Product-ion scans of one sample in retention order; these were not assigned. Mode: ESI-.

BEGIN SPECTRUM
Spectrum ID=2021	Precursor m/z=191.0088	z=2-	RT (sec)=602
mz | I(rel) %
--- | ---
59.0128 | 15
71.0130 | 8
81.0337 | 7
85.0285 | 100
87.0079 | 16
93.0336 | 36
109.0287 | 10
111.0440 | 7
127.0393 | 14
173.0453 | 8
END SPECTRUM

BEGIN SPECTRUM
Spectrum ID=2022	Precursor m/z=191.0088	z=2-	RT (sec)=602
mz | I(rel) %
--- | ---
59.0128 | 17
71.0129 | 9
81.0336 | 7
85.0285 | 100
87.0077 | 20
93.0336 | 39
109.0286 | 10
111.0442 | 6
127.0393 | 15
173.0446 | 11
END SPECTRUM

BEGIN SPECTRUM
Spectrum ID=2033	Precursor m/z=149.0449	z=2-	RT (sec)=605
mz | I(rel) %
--- | ---
59.0128 | 100
71.0128 | 10
76.9950 | 9
77.9464 | 8
80.4453 | 9
84.1249 | 10
84.1558 | 8
101.0233 | 39
133.5114 | 10
149.0448 | 42
END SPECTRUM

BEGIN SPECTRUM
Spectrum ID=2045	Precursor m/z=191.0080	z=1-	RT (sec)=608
mz | I(rel) %
--- | ---
59.0127 | 16
71.0129 | 10
85.0285 | 100
87.0078 | 17
93.0336 | 36
109.0287 | 8
111.0444 | 6
127.0392 | 15
173.0452 | 8
END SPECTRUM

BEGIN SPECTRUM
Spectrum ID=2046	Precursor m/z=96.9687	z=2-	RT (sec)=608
mz | I(rel) %
--- | ---
58.9347 | 8
60.9921 | 83
64.4150 | 10
70.6967 | 7
76.9688 | 26
77.9435 | 12
78.9659 | 100
78.9732 | 13
79.6873 | 7
107.8772 | 10
END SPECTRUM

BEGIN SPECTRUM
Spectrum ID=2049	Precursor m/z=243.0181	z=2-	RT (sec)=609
mz | I(rel) %
--- | ---
71.0128 | 4
79.9563 | 5
80.9642 | 25
85.0285 | 2
94.9799 | 2
113.0234 | 4
134.9747 | 1
152.9857 | 4
243.0184 | 100
END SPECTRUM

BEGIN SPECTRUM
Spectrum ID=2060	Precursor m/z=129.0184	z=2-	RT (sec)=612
mz | I(rel) %
--- | ---
67.0176 | 4
85.0285 | 100
129.0187 | 15
END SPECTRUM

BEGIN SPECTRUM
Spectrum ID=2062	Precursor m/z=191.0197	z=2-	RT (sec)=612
mz | I(rel) %
--- | ---
59.0127 | 15
67.0178 | 6
71.0128 | 10
85.0285 | 100
87.0079 | 17
93.0336 | 36
109.0286 | 11
127.0392 | 12
129.0184 | 12
173.0452 | 7
END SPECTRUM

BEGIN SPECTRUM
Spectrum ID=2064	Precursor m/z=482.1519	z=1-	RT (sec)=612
mz | I(rel) %
--- | ---
71.0128 | 6
85.0285 | 12
87.0077 | 9
129.0186 | 30
191.0199 | 29
191.0558 | 100
290.0887 | 26
482.1534 | 9
END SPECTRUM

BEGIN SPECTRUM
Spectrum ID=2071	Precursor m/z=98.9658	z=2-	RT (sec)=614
mz | I(rel) %
--- | ---
60.9920 | 100
64.4181 | 14
70.5182 | 9
73.6242 | 10
80.3115 | 12
83.8226 | 10
101.4105 | 10
106.9094 | 9
107.8835 | 15
118.8433 | 10
END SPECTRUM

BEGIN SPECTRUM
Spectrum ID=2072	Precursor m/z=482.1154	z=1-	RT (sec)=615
mz | I(rel) %
--- | ---
57.0336 | 7
67.0179 | 5
71.0128 | 14
85.0285 | 16
87.0077 | 11
99.0075 | 4
129.0185 | 81
191.0196 | 84
191.0557 | 100
290.0887 | 48
END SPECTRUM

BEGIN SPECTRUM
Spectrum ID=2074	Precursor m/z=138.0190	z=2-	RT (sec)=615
mz | I(rel) %
--- | ---
66.0340 | 7
94.0289 | 100
138.0190 | 29
END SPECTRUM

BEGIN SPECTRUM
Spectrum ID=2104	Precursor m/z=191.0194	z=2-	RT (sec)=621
mz | I(rel) %
--- | ---
57.0335 | 25
59.0127 | 12
67.0179 | 13
71.0128 | 30
85.0285 | 100
87.0077 | 14
93.0336 | 28
99.0080 | 15
127.0393 | 12
129.0185 | 92
END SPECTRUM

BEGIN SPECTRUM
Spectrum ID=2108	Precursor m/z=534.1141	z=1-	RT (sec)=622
mz | I(rel) %
--- | ---
80.9642 | 17
243.0184 | 100
END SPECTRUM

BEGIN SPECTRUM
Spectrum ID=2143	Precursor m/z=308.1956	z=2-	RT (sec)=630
mz | I(rel) %
--- | ---
87.0078 | 100
98.0602 | 7
119.0341 | 5
170.0454 | 22
END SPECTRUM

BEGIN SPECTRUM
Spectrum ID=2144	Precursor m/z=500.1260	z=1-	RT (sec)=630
mz | I(rel) %
--- | ---
71.0126 | 12
85.0281 | 8
87.0077 | 62
129.0186 | 87
170.0453 | 16
191.0195 | 88
290.0886 | 16
308.0992 | 100
500.1275 | 8
END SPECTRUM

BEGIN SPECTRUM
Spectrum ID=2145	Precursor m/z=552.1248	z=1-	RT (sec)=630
mz | I(rel) %
--- | ---
80.9641 | 16
243.0182 | 100
END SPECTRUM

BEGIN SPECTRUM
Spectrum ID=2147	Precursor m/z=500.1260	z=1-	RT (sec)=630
mz | I(rel) %
--- | ---
71.0126 | 20
77.9425 | 8
84.0334 | 8
87.0078 | 58
87.8667 | 7
129.0185 | 96
191.0198 | 78
290.0881 | 8
300.3264 | 32
308.0994 | 100
END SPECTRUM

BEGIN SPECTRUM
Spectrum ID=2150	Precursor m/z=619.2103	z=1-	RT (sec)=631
mz | I(rel) %
--- | ---
87.0078 | 100
88.0112 | 14
89.0119 | 12
119.0342 | 5
170.0453 | 21
171.0480 | 6
308.0994 | 66
309.1028 | 41
310.1042 | 67
619.2102 | 7
END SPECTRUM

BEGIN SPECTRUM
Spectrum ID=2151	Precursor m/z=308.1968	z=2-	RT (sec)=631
mz | I(rel) %
--- | ---
87.0078 | 100
98.0602 | 6
119.0341 | 6
170.0454 | 23
END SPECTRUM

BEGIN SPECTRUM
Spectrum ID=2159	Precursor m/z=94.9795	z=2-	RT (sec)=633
mz | I(rel) %
--- | ---
76.9690 | 100
94.9797 | 40
END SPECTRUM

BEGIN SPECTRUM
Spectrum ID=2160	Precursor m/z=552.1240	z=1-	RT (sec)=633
mz | I(rel) %
--- | ---
80.9642 | 18
243.0182 | 100
END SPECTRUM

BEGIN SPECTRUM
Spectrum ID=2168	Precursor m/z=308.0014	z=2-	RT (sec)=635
mz | I(rel) %
--- | ---
87.0078 | 100
98.0601 | 6
119.0341 | 6
170.0454 | 24
END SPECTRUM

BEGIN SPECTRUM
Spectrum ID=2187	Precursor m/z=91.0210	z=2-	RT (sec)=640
mz | I(rel) %
--- | ---
59.0125 | 4
59.9662 | 9
74.9898 | 100
75.9612 | 5
91.0211 | 16
93.0004 | 62
END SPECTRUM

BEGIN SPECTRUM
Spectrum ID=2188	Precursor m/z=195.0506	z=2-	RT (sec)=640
mz | I(rel) %
--- | ---
59.0128 | 6
71.0128 | 4
72.9922 | 2
75.0078 | 32
87.0078 | 3
89.0233 | 3
99.0078 | 3
129.0186 | 12
177.0401 | 13
195.0509 | 100
END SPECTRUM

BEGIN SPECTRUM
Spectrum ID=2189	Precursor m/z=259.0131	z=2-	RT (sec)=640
mz | I(rel) %
--- | ---
59.0125 | 2
71.0126 | 2
79.9565 | 4
80.9642 | 3
96.9592 | 43
168.9810 | 8
241.0035 | 2
259.0135 | 100
END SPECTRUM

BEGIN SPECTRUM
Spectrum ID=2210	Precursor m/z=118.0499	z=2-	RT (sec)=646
mz | I(rel) %
--- | ---
72.0080 | 55
74.0237 | 100
118.0500 | 34
END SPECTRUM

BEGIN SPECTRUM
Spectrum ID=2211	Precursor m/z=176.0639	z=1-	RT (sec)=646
mz | I(rel) %
--- | ---
73.0285 | 12
74.0318 | 7
95.0492 | 1
96.0526 | 7
112.0470 | 1
114.0631 | 1
130.0580 | 1
133.1365 | 1
158.0449 | 2
176.0643 | 100
END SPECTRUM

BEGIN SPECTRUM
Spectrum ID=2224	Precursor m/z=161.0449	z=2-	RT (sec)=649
mz | I(rel) %
--- | ---
71.0129 | 10
71.0492 | 23
85.0285 | 7
87.0077 | 27
99.0442 | 33
101.0235 | 59
113.0233 | 6
117.0549 | 8
143.0344 | 12
161.0451 | 100
END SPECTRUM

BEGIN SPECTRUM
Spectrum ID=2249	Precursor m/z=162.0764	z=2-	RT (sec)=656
mz | I(rel) %
--- | ---
73.0285 | 14
82.0652 | 31
87.0441 | 7
100.0393 | 11
100.0474 | 6
101.0235 | 6
102.0268 | 11
126.0552 | 11
144.0659 | 100
162.0767 | 81
END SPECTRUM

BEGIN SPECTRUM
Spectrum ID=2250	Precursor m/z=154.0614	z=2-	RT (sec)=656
mz | I(rel) %
--- | ---
72.0081 | 4
80.0370 | 4
81.0448 | 5
93.0449 | 28
108.0558 | 4
110.0319 | 9
110.0713 | 8
136.0508 | 5
137.0349 | 23
154.0616 | 100
END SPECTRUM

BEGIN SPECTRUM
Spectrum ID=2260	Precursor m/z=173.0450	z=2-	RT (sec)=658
mz | I(rel) %
--- | ---
73.0285 | 43
83.0493 | 13
93.0336 | 100
99.0077 | 14
99.0440 | 16
111.0443 | 56
129.0550 | 14
137.0236 | 41
155.0345 | 21
173.0450 | 49
END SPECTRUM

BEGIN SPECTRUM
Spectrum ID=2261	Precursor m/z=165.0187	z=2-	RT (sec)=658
mz | I(rel) %
--- | ---
59.0128 | 8
71.0128 | 6
72.9921 | 5
75.0078 | 74
87.0079 | 6
99.0076 | 5
121.0287 | 100
129.0184 | 16
147.0292 | 9
165.0194 | 16
END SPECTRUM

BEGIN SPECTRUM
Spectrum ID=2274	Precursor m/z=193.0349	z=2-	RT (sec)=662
mz | I(rel) %
--- | ---
59.0128 | 93
71.0128 | 47
72.9921 | 100
73.0284 | 29
85.0286 | 42
101.0234 | 35
103.0028 | 27
113.0235 | 95
131.0340 | 31
193.0350 | 41
END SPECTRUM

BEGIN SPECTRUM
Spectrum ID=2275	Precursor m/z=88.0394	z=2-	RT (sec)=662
mz | I(rel) %
--- | ---
69.7548 | 1
75.9573 | 1
88.0394 | 100
100.5045 | 1
END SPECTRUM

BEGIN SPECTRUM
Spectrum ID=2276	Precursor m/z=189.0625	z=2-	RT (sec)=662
mz | I(rel) %
--- | ---
103.0504 | 100
146.0565 | 36
END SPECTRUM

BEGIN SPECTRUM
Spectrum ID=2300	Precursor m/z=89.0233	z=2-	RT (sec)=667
mz | I(rel) %
--- | ---
59.0126 | 1
70.7018 | 1
71.0128 | 3
87.0076 | 2
89.0235 | 100
107.8880 | 1
END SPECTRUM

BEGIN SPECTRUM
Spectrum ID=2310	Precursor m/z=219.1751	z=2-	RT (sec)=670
mz | I(rel) %
--- | ---
83.0877 | 1
83.1549 | 1
89.0232 | 3
90.0267 | 2
128.0345 | 3
129.0384 | 5
133.6992 | 1
175.0798 | 3
201.0601 | 2
219.1756 | 100
END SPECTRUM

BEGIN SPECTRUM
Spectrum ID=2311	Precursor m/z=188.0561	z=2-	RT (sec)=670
mz | I(rel) %
--- | ---
88.0394 | 100
98.0238 | 25
126.0556 | 5
170.0455 | 55
END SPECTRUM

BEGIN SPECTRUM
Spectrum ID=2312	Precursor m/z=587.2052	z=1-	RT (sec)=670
mz | I(rel) %
--- | ---
70.0288 | 7
95.0240 | 4
101.0234 | 8
113.0349 | 16
114.0188 | 15
131.0455 | 75
203.0673 | 33
293.0998 | 100
END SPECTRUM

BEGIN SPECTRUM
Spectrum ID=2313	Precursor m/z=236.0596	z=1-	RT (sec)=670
mz | I(rel) %
--- | ---
73.0107 | 6
134.0274 | 28
135.0114 | 45
236.0601 | 100
END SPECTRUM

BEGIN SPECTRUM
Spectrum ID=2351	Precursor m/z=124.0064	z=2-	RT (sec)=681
mz | I(rel) %
--- | ---
79.9563 | 78
124.0066 | 100
END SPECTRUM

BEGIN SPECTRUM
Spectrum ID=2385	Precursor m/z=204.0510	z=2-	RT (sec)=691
mz | I(rel) %
--- | ---
71.0127 | 16
87.0076 | 9
88.0394 | 79
89.0234 | 39
115.0027 | 27
116.0338 | 6
160.0611 | 40
168.0293 | 8
186.0410 | 15
204.0513 | 100
END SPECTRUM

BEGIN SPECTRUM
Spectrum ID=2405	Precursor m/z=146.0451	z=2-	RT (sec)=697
mz | I(rel) %
--- | ---
102.0551 | 100
128.0345 | 66
146.0452 | 64
END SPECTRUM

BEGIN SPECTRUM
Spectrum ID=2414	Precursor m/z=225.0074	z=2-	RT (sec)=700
mz | I(rel) %
--- | ---
80.9642 | 93
85.0284 | 5
113.0235 | 30
143.0343 | 19
225.0076 | 100
END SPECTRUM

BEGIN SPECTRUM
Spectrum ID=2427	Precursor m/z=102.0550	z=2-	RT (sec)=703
mz | I(rel) %
--- | ---
64.4192 | 2
73.6454 | 2
77.9465 | 3
79.3856 | 3
79.7519 | 3
84.0441 | 5
87.0280 | 3
102.0551 | 100
103.9838 | 3
107.8889 | 4
END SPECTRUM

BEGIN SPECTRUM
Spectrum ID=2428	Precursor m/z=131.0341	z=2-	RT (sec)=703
mz | I(rel) %
--- | ---
85.0643 | 11
87.0442 | 100
113.0225 | 8
131.0342 | 39
END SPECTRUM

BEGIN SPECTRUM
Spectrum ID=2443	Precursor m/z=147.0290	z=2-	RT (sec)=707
mz | I(rel) %
--- | ---
57.0335 | 16
59.0126 | 4
85.0285 | 53
87.0078 | 85
102.0550 | 4
103.0392 | 9
103.0586 | 14
129.0188 | 22
129.0379 | 12
147.0293 | 100
END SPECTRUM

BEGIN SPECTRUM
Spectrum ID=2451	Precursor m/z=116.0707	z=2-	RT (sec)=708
mz | I(rel) %
--- | ---
58.9385 | 2
73.0222 | 2
83.2419 | 2
83.2992 | 2
87.3579 | 2
95.9998 | 2
116.0708 | 100
117.7394 | 2
121.7926 | 2
133.7645 | 2
END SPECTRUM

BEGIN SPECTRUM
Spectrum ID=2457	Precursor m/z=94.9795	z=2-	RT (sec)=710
mz | I(rel) %
--- | ---
76.9690 | 100
94.9796 | 45
END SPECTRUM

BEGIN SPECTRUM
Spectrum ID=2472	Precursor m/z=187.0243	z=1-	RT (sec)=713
mz | I(rel) %
--- | ---
99.0442 | 32
115.0391 | 6
125.0236 | 100
143.0344 | 17
187.0246 | 37
END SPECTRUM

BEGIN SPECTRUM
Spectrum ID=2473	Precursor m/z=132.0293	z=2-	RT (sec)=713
mz | I(rel) %
--- | ---
71.0128 | 14
88.0395 | 100
114.0189 | 6
115.0029 | 30
132.0295 | 57
END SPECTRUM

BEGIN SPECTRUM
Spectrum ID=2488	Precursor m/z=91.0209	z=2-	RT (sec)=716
mz | I(rel) %
--- | ---
59.9662 | 11
74.9898 | 100
75.9614 | 6
91.0207 | 15
93.0004 | 67
END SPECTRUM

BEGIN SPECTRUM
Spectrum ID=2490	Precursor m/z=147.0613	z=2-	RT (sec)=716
mz | I(rel) %
--- | ---
57.0335 | 19
59.0129 | 5
85.0285 | 57
87.0078 | 100
103.0392 | 10
129.0185 | 21
END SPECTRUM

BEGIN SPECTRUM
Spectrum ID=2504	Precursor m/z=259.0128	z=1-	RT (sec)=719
mz | I(rel) %
--- | ---
96.9591 | 68
259.0133 | 100
END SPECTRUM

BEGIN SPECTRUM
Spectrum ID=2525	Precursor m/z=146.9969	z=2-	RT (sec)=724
mz | I(rel) %
--- | ---
57.0335 | 20
59.0128 | 5
85.0285 | 59
87.0078 | 100
103.0391 | 11
129.0186 | 23
END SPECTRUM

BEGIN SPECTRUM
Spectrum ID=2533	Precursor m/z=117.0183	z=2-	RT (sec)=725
mz | I(rel) %
--- | ---
73.0285 | 100
117.0185 | 16
END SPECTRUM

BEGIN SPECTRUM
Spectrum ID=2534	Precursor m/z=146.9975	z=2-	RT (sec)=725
mz | I(rel) %
--- | ---
57.0335 | 19
59.0128 | 5
85.0285 | 61
87.0078 | 100
103.0391 | 11
129.0185 | 23
END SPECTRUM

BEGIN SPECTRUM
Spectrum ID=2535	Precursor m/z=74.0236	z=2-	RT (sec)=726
mz | I(rel) %
--- | ---
74.0237 | 100
END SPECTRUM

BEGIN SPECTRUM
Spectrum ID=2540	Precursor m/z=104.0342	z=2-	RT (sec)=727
mz | I(rel) %
--- | ---
72.0081 | 69
74.0237 | 100
104.0344 | 61
END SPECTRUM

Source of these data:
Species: Homo sapiens
Acquired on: Thermo Q Exactive HF hybrid Orbitrap
Preparation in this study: Stool polar metabolite extraction at 10 mg/mL; HILIC (SeQuant ZIC-pHILIC) LC-MS/MS on Thermo Q Exactive HF with data-dependent acquisition.
Sample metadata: material: feces; time: infancy; clinical group: peanut allergic; allergic infant: Allergic infant; chromatography: HILIC; SeQuant ZIC-pHILIC (150 x 2.1 mm,5um)
Title: Stool global metabolite levels in peanut allergy (Part 2)
